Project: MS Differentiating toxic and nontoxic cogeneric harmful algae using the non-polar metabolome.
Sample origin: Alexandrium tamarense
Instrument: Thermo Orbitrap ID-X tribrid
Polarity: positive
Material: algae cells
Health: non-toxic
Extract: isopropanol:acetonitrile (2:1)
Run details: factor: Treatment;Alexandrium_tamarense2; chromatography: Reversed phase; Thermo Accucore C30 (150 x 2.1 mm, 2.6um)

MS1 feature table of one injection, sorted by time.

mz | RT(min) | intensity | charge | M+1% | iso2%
1486.109 | 7.92 | 2.4e6 | 1 | 73 | 31
840.766 | 7.92 | 1.1e6 | 1 | 75 | -
1643.413 | 7.92 | 1.0e6 | - | - | -
859.750 | 7.92 | 9.2e5 | 1 | 71 | -
1693.428 | 7.92 | 7.4e5 | 1 | 118 | -
910.786 | 7.92 | 6.7e5 | 1 | 88 | -
860.771 | 7.92 | 6.7e5 | - | - | -
1513.463 | 7.92 | 6.7e5 | 1 | 69 | -
889.669 | 7.92 | 6.6e5 | - | - | -
1648.446 | 7.93 | 4.4e6 | 1 | 89 | 61
856.739 | 7.93 | 2.6e6 | 1 | 54 | -
950.817 | 7.93 | 1.3e6 | - | - | -
924.802 | 7.93 | 1.1e6 | - | - | -
1501.216 | 7.93 | 9.3e5 | - | - | -
780.708 | 7.94 | 3.0e6 | 1 | 53 | 13
1475.200 | 7.94 | 2.1e6 | 1 | 89 | 66
173.448 | 7.94 | 1.4e6 | - | - | -
831.727 | 7.94 | 1.2e6 | - | - | -
754.692 | 7.95 | 2.1e6 | 1 | 64 | -
1646.447 | 7.95 | 2.0e6 | - | - | -
1164.908 | 7.95 | 1.1e6 | - | - | -
790.765 | 7.96 | 3.8e6 | 1 | 45 | -
764.749 | 7.96 | 3.2e6 | 1 | 70 | 16
1502.219 | 7.96 | 1.6e6 | - | - | -
865.870 | 7.96 | 1.3e6 | 1 | 67 | -
1797.491 | 7.96 | 1.1e6 | 1 | 144 | 90
536.438 | 7.96 | 9.4e5 | 1 | 38 | -
686.612 | 7.96 | 7.6e5 | 1 | 38 | -
1773.485 | 7.97 | 3.1e6 | 1 | 82 | 56
1174.880 | 7.97 | 2.2e6 | 1 | 77 | 39
1000.869 | 7.97 | 1.5e6 | 1 | 62 | 24
1024.869 | 7.97 | 1.2e6 | 1 | 59 | -
766.650 | 7.97 | 8.8e5 | - | - | -
1015.889 | 7.97 | 6.9e5 | - | - | -
935.746 | 7.97 | 6.7e5 | 1 | 66 | -
1014.885 | 7.97 | 6.6e5 | - | - | -
1016.864 | 7.98 | 3.6e6 | 1 | 73 | 27
877.870 | 7.98 | 2.3e6 | 1 | 60 | 26
851.854 | 7.98 | 2.2e6 | 1 | 56 | 25
1823.507 | 7.98 | 1.8e6 | 1 | 134 | 85
891.886 | 7.98 | 1.5e6 | 1 | 59 | -
974.817 | 7.98 | 9.4e5 | 1 | 82 | -
1849.521 | 7.98 | 7.7e5 | 1 | 141 | 95
1535.095 | 7.98 | 7.4e5 | 1 | 108 | 59
1030.880 | 7.99 | 1.7e6 | 1 | 83 | 40
1040.864 | 7.99 | 1.2e6 | - | - | -
976.833 | 7.99 | 9.9e5 | 1 | 74 | -
1829.466 | 7.99 | 7.4e5 | 1 | 60 | -
854.760 | 7.99 | 7.3e5 | 1 | 56 | -
1162.901 | 8.00 | 3.0e6 | 1 | 82 | -
949.805 | 8.00 | 2.3e6 | - | - | -
951.741 | 8.00 | 1.4e6 | 1 | 80 | 32
1054.880 | 8.00 | 6.9e5 | 1 | 91 | -
962.817 | 8.00 | 6.4e5 | - | - | -
944.770 | 8.01 | 4.7e6 | 1 | 63 | -
492.405 | 8.01 | 2.0e6 | - | - | -
479.392 | 8.01 | 1.4e6 | - | - | -
975.741 | 8.01 | 1.2e6 | 1 | 69 | -
1409.048 | 8.01 | 8.7e5 | 1 | 58 | -
1167.856 | 8.01 | 6.6e5 | - | - | -
806.724 | 8.02 | 1.4e6 | 1 | 36 | -
1779.450 | 8.02 | 9.7e5 | 1 | 54 | 30
858.754 | 8.02 | 8.1e5 | - | - | -
1383.032 | 8.02 | 6.6e5 | 1 | 88 | 50
898.786 | 8.02 | 3.0e6 | 1 | 71 | -
1138.901 | 8.02 | 2.1e6 | 1 | 88 | -
1186.901 | 8.02 | 1.2e6 | 1 | 100 | -
1724.472 | 8.03 | 3.2e6 | 1 | 61 | 23
1728.430 | 8.03 | 9.7e5 | 1 | 106 | 84
1750.487 | 8.03 | 8.3e5 | 1 | 65 | -
849.694 | 8.04 | 4.8e6 | 1 | 52 | -
898.777 | 8.04 | 4.8e6 | 1 | 45 | -
1189.920 | 8.04 | 2.8e6 | - | - | -
1697.460 | 8.04 | 2.4e6 | 1 | 126 | 77
980.864 | 8.04 | 1.6e6 | 1 | 72 | -
1702.416 | 8.04 | 1.3e6 | 1 | 96 | 76
1747.476 | 8.04 | 1.1e6 | - | - | -
934.786 | 8.04 | 8.9e5 | 1 | 66 | -
901.804 | 8.04 | 6.4e5 | - | - | -
1600.177 | 8.05 | 3.3e6 | 1 | 82 | 54
972.802 | 8.05 | 2.5e6 | 1 | 83 | -
858.755 | 8.05 | 2.2e6 | - | - | -
1671.444 | 8.05 | 1.3e6 | 1 | 113 | 75
1588.481 | 8.05 | 6.3e5 | 1 | 77 | 43
1022.817 | 8.06 | 4.3e6 | 1 | 77 | 44
976.869 | 8.06 | 2.6e6 | 1 | 70 | 25
1500.124 | 8.06 | 2.4e6 | 1 | 82 | 51
1749.483 | 8.06 | 1.4e6 | - | - | -
911.747 | 8.06 | 7.8e5 | 1 | 76 | -
1783.512 | 8.06 | 7.2e5 | 1 | 107 | 89
1809.528 | 8.06 | 6.8e5 | 1 | 170 | 107
1026.885 | 8.07 | 4.3e6 | 1 | 80 | 33
964.833 | 8.07 | 2.9e6 | 1 | 46 | -
1648.447 | 8.07 | 2.3e6 | 1 | 54 | -
978.848 | 8.07 | 1.6e6 | 1 | 74 | -
984.838 | 8.07 | 1.2e6 | 1 | 65 | 28
990.885 | 8.07 | 1.2e6 | 1 | 87 | 43
1652.400 | 8.07 | 7.6e5 | 1 | 90 | 49
1626.384 | 8.07 | 7.6e5 | - | - | -
827.753 | 8.07 | 7.2e5 | - | - | -
